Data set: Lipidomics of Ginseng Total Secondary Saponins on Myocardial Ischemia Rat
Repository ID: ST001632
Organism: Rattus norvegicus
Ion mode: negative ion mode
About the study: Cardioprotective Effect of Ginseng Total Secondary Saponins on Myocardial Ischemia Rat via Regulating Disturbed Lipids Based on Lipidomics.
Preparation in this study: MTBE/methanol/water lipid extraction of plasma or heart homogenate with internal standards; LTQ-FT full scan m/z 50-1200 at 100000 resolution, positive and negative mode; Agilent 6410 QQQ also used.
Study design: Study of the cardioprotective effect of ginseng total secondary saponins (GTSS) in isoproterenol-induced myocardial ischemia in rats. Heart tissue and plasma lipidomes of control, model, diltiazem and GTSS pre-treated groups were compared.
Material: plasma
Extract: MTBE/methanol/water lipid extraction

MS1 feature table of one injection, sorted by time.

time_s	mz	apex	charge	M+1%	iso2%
798	857.220	2.3e3	-	-	-
798	858.306	2.3e3	2	136	-
798	857.132	2.3e3	3	203	-
798	858.879	2.3e3	-	-	-
798	926.609	2.2e3	-	-	-
798	857.081	2.1e3	3	198	-
798	857.109	1.7e3	3	227	-
798	858.963	1.7e3	-	-	-
798	857.057	1.3e3	3	213	-
799	875.598	4.8e3	1	59	-
799	870.669	4.5e3	-	-	-
799	863.687	3.7e3	-	-	-
799	858.259	3.4e3	3	143	-
799	858.053	3.2e3	3	109	-
799	858.229	2.8e3	3	171	-
799	857.998	2.7e3	3	107	-
799	917.646	2.7e3	-	-	-
799	857.254	2.3e3	-	-	-
799	857.148	2.3e3	3	222	-
799	423.823	2.1e3	-	-	-
799	859.407	1.8e3	3	80	-
799	859.021	1.6e3	-	-	-
800	925.637	5.7e3	-	-	-
800	889.619	5.7e3	-	-	-
800	851.650	4.3e3	-	-	-
800	857.298	2.0e3	-	-	-
800	857.029	1.8e3	-	-	-
800	856.975	1.5e3	3	208	-
801	638.573	5.2e3	-	-	-
802	462.831	3.4e3	-	-	-
802	967.634	3.1e3	-	-	-
803	782.653	4.0e3	-	-	-
803	905.606	3.6e3	-	-	-
803	804.578	3.1e3	-	-	-
803	926.640	2.7e3	-	-	-
803	871.659	2.5e3	-	-	-
804	845.645	4.8e3	-	-	-
804	932.626	4.2e3	1	43	-
804	769.624	3.6e3	-	-	-
804	879.596	3.5e3	-	-	-
804	844.644	3.5e3	-	-	-
804	849.668	2.1e3	-	-	-
806	924.671	5.4e3	-	-	-
806	830.563	2.8e3	-	-	-
806	855.580	2.4e3	-	-	-
806	828.581	2.0e3	-	-	-
806	413.279	2.0e3	-	-	-
807	923.696	2.8e3	-	-	-
808	846.975	1.2e3	-	-	-
809	893.605	6.0e3	1	49	48
809	601.394	5.2e3	-	-	-
809	844.689	3.3e3	-	-	-
809	845.469	3.1e3	3	97	-
809	845.443	3.0e3	3	150	-
809	845.421	1.8e3	-	-	-
809	845.380	1.5e3	2	114	-
809	846.545	1.5e3	-	-	-
809	847.408	1.0e3	-	-	-
810	971.623	4.6e3	-	-	-
810	435.846	4.5e3	2	46	-
810	638.610	4.3e3	-	-	-
810	889.700	3.7e3	-	-	-
810	997.623	3.2e3	-	-	-
810	456.831	3.0e3	-	-	-
810	846.709	2.8e3	-	-	-
810	846.795	2.1e3	-	-	-
810	846.567	2.0e3	-	-	-
810	845.369	1.8e3	2	126	-
810	845.348	1.8e3	2	151	-
810	845.413	1.6e3	-	-	-
810	846.479	1.4e3	3	94	-
810	845.238	9.0e2	-	-	-
811	920.626	4.5e3	-	-	-
811	664.626	4.4e3	-	-	-
811	700.602	3.6e3	-	-	-
811	742.500	3.1e3	-	-	-
811	674.586	3.0e3	-	-	-
811	846.886	8.5e2	-	-	-
812	828.695	4.8e3	-	-	-
812	906.635	3.8e3	-	-	-
812	922.581	2.0e3	-	-	-
812	833.624	1.6e3	-	-	-
813	832.645	6.2e3	-	-	-
813	834.640	3.2e3	-	-	-
814	668.575	2.6e3	-	-	-
814	792.533	2.0e3	-	-	-
815	820.564	1.9e3	-	-	-
816	847.696	4.2e3	-	-	-
817	758.608	5.4e3	-	-	-
819	463.839	4.2e3	-	-	-
819	678.501	2.6e3	-	-	-
819	875.679	2.4e3	-	-	-
819	860.868	2.1e3	-	-	-
820	903.717	6.2e3	1	63	-
820	859.471	5.1e3	3	139	-
820	762.514	4.8e3	-	-	-
820	904.574	4.3e3	-	-	-
820	860.563	4.3e3	1	43	-
820	859.418	4.3e3	2	89	-
820	859.394	4.2e3	2	97	-
820	860.590	4.0e3	3	78	-
820	860.104	3.9e3	2	125	-
820	860.850	3.7e3	2	59	-
820	860.831	3.4e3	-	-	-
820	859.362	3.4e3	2	112	-
820	860.024	3.2e3	2	71	-
820	859.996	3.0e3	2	82	-
820	860.906	2.9e3	-	-	-
820	859.228	2.8e3	3	233	-
820	859.429	2.8e3	2	116	-
820	860.050	2.7e3	2	89	-
820	860.536	2.7e3	3	127	-
820	860.988	2.7e3	-	-	-
820	859.256	2.6e3	1	55	-
820	859.971	2.6e3	2	70	-
820	860.967	2.6e3	-	-	-
820	859.950	2.5e3	2	118	-
820	859.315	2.5e3	-	-	-
820	860.114	2.4e3	3	127	-
820	859.301	2.4e3	1	85	-
820	859.143	2.2e3	3	212	-
820	861.002	2.1e3	-	-	-
820	826.535	2.0e3	-	-	-
820	859.186	1.8e3	-	-	-
820	860.131	1.6e3	3	110	-
821	860.813	4.3e3	-	-	-
821	610.419	3.3e3	-	-	-
821	859.944	3.2e3	2	93	-
821	859.979	3.1e3	2	60	-
821	860.007	3.0e3	2	85	-
821	859.961	2.9e3	2	60	-
821	860.896	2.9e3	-	-	-
821	860.255	2.6e3	3	158	-
821	859.381	2.6e3	2	152	-
821	860.041	2.2e3	3	82	-
821	858.993	2.0e3	3	113	-
821	859.210	1.9e3	1	82	-
821	861.010	1.9e3	3	117	-
821	860.088	1.8e3	-	-	-
821	860.974	1.7e3	-	-	-
821	861.063	1.6e3	2	112	-
821	859.193	1.6e3	-	-	-
822	688.602	5.8e3	-	-	-
822	860.804	4.8e3	-	-	-
822	859.292	3.1e3	1	65	-
822	717.478	3.0e3	-	-	-
822	875.596	3.0e3	-	-	-
822	859.325	2.5e3	-	-	-
822	858.909	2.3e3	2	137	-
822	860.013	2.1e3	3	80	-
822	858.774	1.9e3	2	131	-
822	855.579	1.9e3	-	-	-
822	859.347	1.9e3	-	-	-
822	860.032	1.6e3	3	113	-
822	713.442	1.5e3	-	-	-
823	791.491	4.8e3	-	-	-
823	966.693	3.6e3	-	-	-
823	861.028	1.6e3	-	-	-
824	934.642	5.6e3	1	69	-
824	907.621	5.2e3	1	53	-
824	985.638	4.5e3	-	-	-
824	1011.641	3.3e3	-	-	-
824	682.636	3.2e3	-	-	-
825	873.679	5.2e3	-	-	-
825	828.570	4.0e3	-	-	-
825	428.344	2.3e3	-	-	-
825	1063.657	1.9e3	-	-	-
827	771.640	3.3e3	-	-	-
828	627.410	4.5e3	-	-	-
829	912.720	5.8e3	1	54	-
829	694.636	5.6e3	-	-	-
829	668.621	4.3e3	-	-	-
829	999.655	3.6e3	-	-	-
830	957.670	6.0e3	1	49	-
830	738.663	5.7e3	-	-	-
830	958.688	4.8e3	-	-	-
830	948.658	4.6e3	1	32	-
830	921.638	4.4e3	-	-	-
830	713.512	7.9e2	-	-	-
831	813.687	5.7e3	-	-	-
831	751.658	5.4e3	1	52	-
831	984.745	3.7e3	-	-	-
831	692.657	1.5e3	-	-	-
831	792.495	1.5e3	-	-	-
832	874.684	4.6e3	-	-	-
832	831.661	2.4e3	-	-	-
832	740.475	1.0e3	-	-	-
833	950.676	3.1e3	-	-	-
833	724.647	1.6e3	-	-	-
834	966.720	3.8e3	-	-	-
836	916.704	4.1e3	1	59	-
836	890.684	4.1e3	-	-	-
836	922.582	1.8e3	-	-	-
837	804.579	3.2e3	-	-	-
839	966.663	2.3e3	-	-	-
839	828.581	1.7e3	-	-	-
839	844.565	1.3e3	-	-	-
840	942.719	3.3e3	-	-	-
840	744.424	1.5e3	-	-	-
840	942.644	1.1e3	-	-	-
841	743.653	5.3e3	-	-	-
841	682.636	3.4e3	-	-	-
841	794.651	3.0e3	-	-	-
841	413.279	1.4e3	-	-	-
842	960.746	6.4e3	1	65	-
842	680.657	4.7e3	1	43	-
843	955.712	4.2e3	1	44	-
843	986.762	3.4e3	1	67	-
843	805.582	2.4e3	-	-	-
843	847.584	1.8e3	-	-	-
844	877.696	4.5e3	-	-	-
844	695.584	1.3e3	-	-	-
845	710.623	4.4e3	-	-	-
845	942.816	4.1e3	-	-	-
847	738.663	2.5e3	-	-	-
847	856.598	1.6e3	-	-	-
848	698.418	2.5e3	-	-	-
849	879.597	2.1e3	-	-	-
850	1012.777	3.6e3	-	-	-
854	730.649	4.0e3	1	58	-
854	844.565	1.9e3	-	-	-
854	1099.247	1.5e3	-	-	-
855	713.455	1.7e3	-	-	-
856	776.640	6.0e3	-	-	-
856	747.663	3.6e3	-	-	-
857	871.552	1.5e3	-	-	-
857	805.582	1.4e3	-	-	-
859	791.492	1.4e3	-	-	-
862	887.701	2.7e3	-	-	-
862	748.570	1.9e3	-	-	-
865	754.694	2.1e3	-	-	-
865	847.584	1.5e3	-	-	-
866	1014.794	2.3e3	-	-	-
871	712.639	4.3e3	-	-	-
872	828.577	2.3e3	-	-	-
872	816.532	1.8e3	-	-	-
872	791.490	1.2e3	-	-	-
873	858.713	3.2e3	1	51	-
875	849.664	1.1e3	-	-	-
875	413.279	1.1e3	-	-	-
878	922.582	1.6e3	-	-	-
878	836.567	1.4e3	-	-	-
880	860.521	2.4e3	-	-	-
880	879.597	2.1e3	-	-	-
882	748.570	1.4e3	-	-	-
883	844.742	3.3e3	-	-	-
884	985.799	4.9e3	1	77	-
885	1011.815	2.7e3	-	-	-
885	894.549	2.6e3	-	-	-
885	829.582	1.2e3	-	-	-
885	418.294	1.2e3	-	-	-
886	1173.296	5.6e3	-	-	-
886	858.712	2.7e3	-	-	-
886	859.717	2.4e3	-	-	-
886	855.579	9.7e2	-	-	-
890	871.553	1.6e3	-	-	-
895	805.581	2.1e3	-	-	-
895	899.585	1.8e3	-	-	-
896	871.585	1.0e3	-	-	-
897	918.550	1.1e3	-	-	-
897	836.567	1.0e3	-	-	-
898	850.562	6.1e3	1	66	-
898	964.728	4.8e3	-	-	-
898	937.708	4.0e3	1	84	-
898	878.593	3.3e3	-	-	-
898	725.510	2.3e3	-	-	-
898	804.565	2.1e3	-	-	-
899	844.564	3.5e3	-	-	-
899	963.724	3.4e3	-	-	-
899	610.419	2.3e3	-	-	-
901	832.597	1.9e3	-	-	-
903	879.598	2.0e3	-	-	-
906	678.502	1.5e3	-	-	-
907	860.696	3.1e3	-	-	-
907	790.583	1.8e3	-	-	-
907	817.537	1.4e3	-	-	-
908	828.579	2.5e3	-	-	-
908	793.536	2.4e3	-	-	-
908	852.579	2.2e3	-	-	-
909	913.707	3.6e3	-	-	-
909	871.584	2.0e3	-	-	-
910	940.648	1.9e3	-	-	-
912	819.552	3.5e3	-	-	-
912	836.567	9.6e2	-	-	-
913	899.584	2.0e3	-	-	-
914	939.644	4.1e3	-	-	-
914	600.391	3.1e3	-	-	-
915	828.555	6.2e3	1	47	15
915	821.568	2.8e3	-	-	-
915	840.531	1.4e3	-	-	-
916	860.522	2.6e3	-	-	-
916	845.677	1.9e3	-	-	-
918	792.533	5.0e3	1	44	-
918	870.549	4.0e3	1	49	-
918	894.550	2.5e3	1	75	-
918	922.582	2.3e3	-	-	-
918	847.583	2.3e3	-	-	-
919	820.565	3.8e3	-	-	-
920	939.724	5.8e3	1	69	-
920	966.743	4.2e3	1	32	-
920	677.498	4.1e3	-	-	-
920	941.640	1.8e3	-	-	-
922	747.567	4.8e3	1	43	-
922	856.598	2.6e3	-	-	-
922	949.754	2.2e3	-	-	-
922	418.294	1.7e3	-	-	-
923	899.736	5.8e3	-	-	-
923	889.708	5.6e3	-	-	-
924	916.726	3.8e3	-	-	-
924	836.565	1.4e3	-	-	-
926	898.581	3.6e3	-	-	-
929	976.837	3.2e3	-	-	-
930	940.648	3.0e3	-	-	-
935	904.576	2.8e3	-	-	-
935	418.294	1.1e3	-	-	-
941	716.475	4.9e3	-	-	-
942	860.521	1.9e3	-	-	-
942	821.569	1.6e3	-	-	-
944	976.837	3.5e3	1	70	-
946	854.579	4.4e3	-	-	-
946	627.410	1.8e3	-	-	-
946	847.584	1.5e3	-	-	-
948	600.391	6.2e3	-	-	-
949	742.500	1.9e3	-	-	-
953	922.582	2.6e3	-	-	-
953	816.533	2.4e3	-	-	-
955	918.743	2.6e3	-	-	-
955	804.565	2.5e3	-	-	-
955	879.596	2.4e3	-	-	-
955	858.680	2.1e3	-	-	-
955	845.568	1.7e3	-	-	-
956	820.565	4.6e3	-	-	-
956	891.723	3.5e3	1	74	-
956	725.510	2.9e3	-	-	-
956	856.598	2.6e3	-	-	-
956	860.520	1.9e3	-	-	-
956	899.584	1.8e3	-	-	-
957	793.536	2.4e3	-	-	-
957	748.570	1.9e3	-	-	-
958	844.565	3.4e3	-	-	-
958	817.537	2.1e3	-	-	-
958	832.598	1.6e3	-	-	-
959	819.552	3.5e3	-	-	-
960	792.533	4.9e3	-	-	-
960	838.595	4.5e3	-	-	-
960	950.676	3.9e3	-	-	-
960	871.584	2.6e3	-	-	-
960	821.568	2.4e3	-	-	-
961	610.420	2.2e3	-	-	-
961	830.562	1.3e3	-	-	-
962	968.824	5.2e3	1	95	-
962	855.662	1.9e3	-	-	-
963	871.554	1.9e3	-	-	-
966	942.807	1.9e3	-	-	-
966	836.567	1.1e3	-	-	-
967	602.388	2.6e3	-	-	-
967	829.580	1.5e3	-	-	-
972	879.597	1.7e3	-	-	-
972	845.569	1.4e3	-	-	-
976	954.852	4.0e3	1	72	-
977	1121.926	2.6e3	-	-	-
979	830.561	1.5e3	-	-	-
979	413.279	1.0e3	-	-	-
980	968.824	4.5e3	1	71	-
980	1095.910	3.5e3	1	70	-
980	742.501	2.1e3	-	-	-
981	995.843	2.7e3	-	-	-
981	928.836	2.1e3	-	-	-
981	860.521	1.9e3	-	-	-
983	860.696	1.5e3	-	-	-
985	1069.892	1.4e3	-	-	-
986	942.807	2.2e3	-	-	-
986	886.554	2.2e3	-	-	-
988	956.825	2.7e3	-	-	-
989	844.565	1.7e3	-	-	-
992	793.536	1.8e3	-	-	-
992	922.582	1.3e3	-	-	-
994	855.663	1.5e3	-	-	-
994	951.681	1.4e3	-	-	-
995	828.580	1.6e3	-	-	-
996	819.552	2.0e3	-	-	-
997	858.680	1.5e3	-	-	-
997	884.520	1.4e3	-	-	-
998	879.597	1.7e3	-	-	-
998	804.565	1.4e3	-	-	-
1001	942.852	4.3e3	-	-	-
1001	821.569	9.9e2	-	-	-
1002	956.824	2.0e3	-	-	-
1003	698.418	1.6e3	-	-	-
1006	997.858	5.0e3	1	53	-
1006	413.279	1.4e3	-	-	-
1014	930.852	2.6e3	1	80	-
1014	898.581	2.0e3	-	-	-
1016	725.509	2.1e3	-	-	-
1018	713.457	1.8e3	-	-	-
1019	804.565	1.6e3	-	-	-
1020	1123.941	5.2e3	1	72	-
1023	836.569	1.1e3	-	-	-
1024	970.840	6.4e3	1	86	30
1024	994.884	5.7e3	1	72	30
